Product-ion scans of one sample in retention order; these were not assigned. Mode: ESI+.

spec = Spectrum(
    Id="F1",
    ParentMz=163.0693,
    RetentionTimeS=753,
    masses=np.array([77.0340,105.0327,116.9489,130.0651,140.9817,152.9788,160.0679]),
    heights=np.array([10,100,7,8,12,11,12])
)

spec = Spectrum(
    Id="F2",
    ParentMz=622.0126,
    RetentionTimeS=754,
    masses=np.array([222.9154,243.9435,245.9394,283.0109,288.8050,306.8311,307.1524,337.1071,341.3858,352.9260,368.1356,393.9846,413.9717,425.4930,455.0090,465.8012,467.0396,485.4742,496.0269,519.8481,540.0024,544.6580,547.2544,548.7236,551.9484,561.9717,568.4603,576.8270]),
    heights=np.array([69,49,67,51,49,73,53,71,51,53,57,53,49,65,49,55,59,63,51,59,88,61,65,55,100,61,71,49])
)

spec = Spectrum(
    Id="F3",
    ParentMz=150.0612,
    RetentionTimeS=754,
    masses=np.array([105.0326,106.0311,128.0172,130.1084,131.0926,131.9288,132.0047,140.9486,150.0615]),
    heights=np.array([100,6,4,7,5,5,12,5,68])
)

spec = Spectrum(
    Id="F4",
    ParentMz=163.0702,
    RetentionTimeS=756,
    masses=np.array([91.0527,95.0458,105.0318,115.0378,131.9731,135.9435,150.0483,163.0738]),
    heights=np.array([9,8,100,10,10,8,11,87])
)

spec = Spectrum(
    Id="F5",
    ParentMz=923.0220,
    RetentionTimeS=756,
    masses=np.array([227.9281,229.9223,246.9245,247.9339,248.9133,249.9272,250.9101,299.9312,319.9376,321.9303,337.9515,339.9421,341.9333,391.9314,431.9487,433.9429,453.9487,454.9232,543.9675,545.9557,563.9695,565.9617,657.9670,677.9762,678.9691,789.9897,790.9748,923.0148]),
    heights=np.array([3,5,3,14,6,4,7,3,3,14,3,9,4,3,4,8,12,3,5,7,4,26,5,44,7,53,8,100])
)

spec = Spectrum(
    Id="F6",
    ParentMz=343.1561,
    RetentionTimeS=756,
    masses=np.array([105.0321,149.0551,150.9720,163.0741,164.0802,165.0521,170.9938,180.8953,191.0240,220.9890,224.9087,225.8580,244.9504,261.0574,283.0360,285.0338,285.0622,286.9404,306.8485,307.8423,312.8907,320.3214,341.2701]),
    heights=np.array([31,3,3,100,23,2,2,3,2,3,4,3,2,2,2,3,3,4,5,2,3,3,3])
)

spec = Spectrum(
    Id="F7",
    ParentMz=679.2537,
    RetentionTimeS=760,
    masses=np.array([74.9214,105.0326,163.0751,337.0035,337.1087,338.1055,339.1094,351.8607,365.0648,365.1354,365.1848,366.0629,366.1387,367.1362,373.8136,397.8899,427.8953,439.4679,518.8085,544.6766,566.0670,580.8075,604.8231,605.5251,622.7705,633.0098,636.9401,657.6156]),
    heights=np.array([2,2,2,2,42,10,2,3,5,100,2,3,17,5,2,3,3,2,3,2,3,2,2,2,2,4,3,2])
)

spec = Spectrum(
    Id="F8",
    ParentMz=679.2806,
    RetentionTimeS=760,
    masses=np.array([163.0748,296.7787,320.0356,337.0495,337.1039,338.1026,348.3763,355.1930,365.1335,366.0596,366.0970,366.1366,367.1356,388.4532,448.8250,467.0137,484.9042,501.8440,505.6826,520.6455,546.8185,551.7548,599.0057,619.7123,620.8327,640.3443,646.4241,658.8829]),
    heights=np.array([2,3,2,2,51,9,2,2,100,2,2,30,3,3,4,4,3,3,2,6,2,2,3,2,2,2,3,3])
)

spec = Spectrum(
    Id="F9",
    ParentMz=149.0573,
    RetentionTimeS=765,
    masses=np.array([79.0550,84.9584,85.0299,104.0061,105.0326,106.0117,126.9951,130.0075,149.0588]),
    heights=np.array([1,1,2,1,19,1,1,1,100])
)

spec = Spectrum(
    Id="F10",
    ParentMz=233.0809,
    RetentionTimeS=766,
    masses=np.array([83.0843,105.0321,106.0348,111.1195,113.9607,130.0957,130.9768,150.1045,151.9414,160.9944,162.9799,168.9471,172.9426,178.9996,191.9308,192.9660,196.9879,197.0118,208.9397,210.9283,211.0334,214.9506,215.0222,217.0674,218.0762,233.0784]),
    heights=np.array([3,17,7,5,3,5,4,3,5,3,4,2,4,3,4,3,3,8,3,6,3,5,6,3,4,100])
)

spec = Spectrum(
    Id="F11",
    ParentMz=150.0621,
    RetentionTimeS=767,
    masses=np.array([99.9891,105.0310,139.0060,140.9513,150.0626]),
    heights=np.array([6,100,6,6,44])
)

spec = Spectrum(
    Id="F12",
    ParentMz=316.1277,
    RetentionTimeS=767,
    masses=np.array([105.0331,149.0584,150.0616]),
    heights=np.array([11,100,11])
)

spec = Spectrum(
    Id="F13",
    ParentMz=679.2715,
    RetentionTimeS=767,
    masses=np.array([105.0352,139.1010,163.0714,243.0926,278.3295,337.0427,337.1046,338.1075,348.1002,362.9568,364.1096,365.1343,366.1392,389.9380,457.2828,478.8250,495.7837,518.0056,521.9914,529.4107,548.4114,585.1962,600.7048,613.9717,637.5349,651.9334,661.6832,673.2229]),
    heights=np.array([4,3,5,3,2,3,40,28,3,3,3,100,24,2,3,2,2,2,3,3,3,2,4,2,3,3,2,3])
)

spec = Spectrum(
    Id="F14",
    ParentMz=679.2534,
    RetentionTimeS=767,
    masses=np.array([214.1632,252.0578,337.1036,338.1104,358.0337,364.7711,365.0655,365.0959,365.1368,366.1434,367.1394,479.7468,499.9483,529.0421,555.3478,560.9183,563.9315,589.2530,589.9194,627.0767,632.5106,669.5532]),
    heights=np.array([3,3,38,9,3,3,6,5,100,13,7,3,3,3,3,2,3,2,4,3,2,2])
)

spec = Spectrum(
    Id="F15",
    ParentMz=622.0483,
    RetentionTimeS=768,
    masses=np.array([79.0170,130.9837,149.0560,203.9615,208.9929,267.9409,268.9446,282.8185,295.8866,308.9410,328.9114,332.2280,337.1025,347.9627,389.0988,391.6919,437.0659,443.0120,475.9927,480.4310,482.7509,493.1188,525.9139,527.8812,539.9967,542.6915,548.0938,592.7059]),
    heights=np.array([65,50,91,80,50,57,43,48,76,54,48,74,100,48,50,57,63,63,50,65,52,67,48,54,43,48,43,43])
)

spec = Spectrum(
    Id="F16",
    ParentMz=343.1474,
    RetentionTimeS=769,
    masses=np.array([77.9030,80.8923,91.0537,105.0317,107.0392,149.0601,150.9811,151.9270,162.9107,163.0744,164.0811,179.0020,236.0948,247.0011,266.2252,274.8615,283.0313,287.0161,296.8509,309.8859,321.9925,327.2463,328.0865]),
    heights=np.array([3,4,2,54,6,4,5,4,2,100,10,3,4,3,4,4,2,2,2,3,3,2,2])
)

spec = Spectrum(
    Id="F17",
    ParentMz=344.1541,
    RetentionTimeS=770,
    masses=np.array([77.0378,105.0321,106.0365,149.0608,163.0753,164.0791,233.0023,263.9215,305.8739,313.0715,320.9357]),
    heights=np.array([3,33,6,11,100,9,3,2,2,3,2])
)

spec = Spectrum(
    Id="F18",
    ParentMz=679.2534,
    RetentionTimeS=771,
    masses=np.array([149.0593,202.0225,225.0617,283.0196,300.1390,307.8893,308.8110,337.0455,337.1039,338.1106,351.9182,365.0949,365.1346,366.1385,367.1370,383.7113,412.9750,446.9548,467.7453,501.0337,502.5929,530.5150,537.7271,548.8080,590.8571,593.0370,633.9936,635.3392]),
    heights=np.array([4,5,4,3,3,3,3,7,75,10,3,8,100,17,3,3,4,3,4,4,4,5,3,4,4,3,3,3])
)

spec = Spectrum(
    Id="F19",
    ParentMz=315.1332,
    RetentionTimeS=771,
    masses=np.array([105.0323,149.0591,150.0613]),
    heights=np.array([11,100,12])
)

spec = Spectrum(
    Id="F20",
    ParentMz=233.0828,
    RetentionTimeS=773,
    masses=np.array([74.9288,77.0379,105.0302,106.0343,144.0585,150.9053,158.9953,163.0797,164.0800,164.9920,178.9929,179.0157,186.9314,190.9698,197.0085,200.1427,201.0773,202.8691,203.9887,209.0600,213.0995,215.0248,218.0655,221.0764]),
    heights=np.array([15,21,100,29,28,21,20,21,24,35,17,29,24,18,44,21,20,21,23,93,23,70,25,23])
)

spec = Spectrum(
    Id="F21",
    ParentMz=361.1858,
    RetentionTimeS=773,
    masses=np.array([105.0313,149.0435,150.9782,163.0741,164.0715,165.0903,175.1423,200.9694,229.9071,240.9537,252.8901,263.8844,280.8847,283.0163,284.1355,289.8994,308.8125,314.8767,325.2625,329.2139,331.1797,332.8603,333.9105,337.8620,338.8704]),
    heights=np.array([22,9,5,100,9,6,7,5,7,6,4,5,9,4,7,5,5,6,5,5,4,4,5,6,5])
)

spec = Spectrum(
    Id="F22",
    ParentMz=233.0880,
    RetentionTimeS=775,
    masses=np.array([105.0331,106.9404,133.0992,159.9680,164.9784,165.9921,190.9656,197.0080,206.0024,209.0647,209.9522,212.9400,213.8920,215.0214,215.0834]),
    heights=np.array([100,14,20,22,16,15,15,52,20,44,19,17,18,45,19])
)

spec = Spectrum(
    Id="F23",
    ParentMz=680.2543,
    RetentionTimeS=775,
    masses=np.array([170.9699,321.0509,334.1364,337.0494,337.1037,338.1072,365.1350,365.2560,366.0401,366.1414,367.1453,417.0928,427.8818,447.4641,468.7545,473.8536,480.9040,494.6916,520.4373,562.9121,575.6078,582.8828,586.8930,606.5945,608.7131,610.7548,632.4240,670.6548]),
    heights=np.array([3,3,3,4,72,12,100,2,3,24,11,3,2,3,2,3,3,2,2,2,2,2,2,4,2,3,3,2])
)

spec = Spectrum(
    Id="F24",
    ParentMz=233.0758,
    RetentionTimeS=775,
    masses=np.array([85.0274,105.0334,131.9722,155.9738,169.0536,173.9268,179.0028,182.9048,186.9512,191.9305,196.9915,198.0199,209.0607,215.0220,219.0353,228.9093,233.0772]),
    heights=np.array([5,32,7,6,6,5,12,4,4,4,6,5,8,7,6,4,100])
)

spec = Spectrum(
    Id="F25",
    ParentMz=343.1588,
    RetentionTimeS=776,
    masses=np.array([91.0517,104.9998,105.0326,149.0540,163.0747,164.0769,186.0929,283.0257,293.8665]),
    heights=np.array([4,2,27,3,100,11,2,3,2])
)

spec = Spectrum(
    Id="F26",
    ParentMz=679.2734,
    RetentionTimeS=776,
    masses=np.array([139.1027,143.0455,296.6743,334.8255,337.1044,337.1992,338.1075,339.1061,348.0988,365.1371,366.1497,367.1433,382.7575,401.0490,403.8188,459.7882,482.3485,502.6147,503.9086,516.7231,520.8929,531.8563,545.1880,562.5633,573.4225,584.9304,620.8263,635.9152]),
    heights=np.array([4,4,3,4,68,3,11,6,5,100,30,3,3,3,4,3,4,4,3,4,4,4,4,5,3,4,5,4])
)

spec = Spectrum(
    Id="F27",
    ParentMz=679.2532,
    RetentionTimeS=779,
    masses=np.array([105.0340,149.0610,150.9832,163.0733,234.0018,243.9348,259.9081,303.0225,337.1044,338.1067,339.1101,339.2210,354.8700,364.1425,365.1360,366.1418,367.1467,367.1757,368.8553,429.8537,485.0746,501.3628,520.6510,538.4367,558.3857,599.0129,607.7816,632.7977]),
    heights=np.array([4,5,4,7,2,3,2,4,74,9,3,2,3,2,100,32,8,5,3,3,5,4,3,3,3,3,3,3])
)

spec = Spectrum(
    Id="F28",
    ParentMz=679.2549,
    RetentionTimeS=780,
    masses=np.array([105.0315,149.0598,169.1212,310.8755,310.9574,337.0364,337.1036,337.1929,338.1060,365.1360,366.1397,367.1412,387.0455,509.0012,557.6405,579.7780,593.5054,611.0118,645.0293]),
    heights=np.array([2,5,2,2,2,3,58,2,13,100,24,8,2,2,2,2,5,2,3])
)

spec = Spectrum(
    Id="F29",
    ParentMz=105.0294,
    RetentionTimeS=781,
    masses=np.array([77.0349,95.0479,105.0319]),
    heights=np.array([4,23,100])
)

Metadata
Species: Homo sapiens
Mass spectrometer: maXis
Run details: material: feces
Project: Danone fermentation study
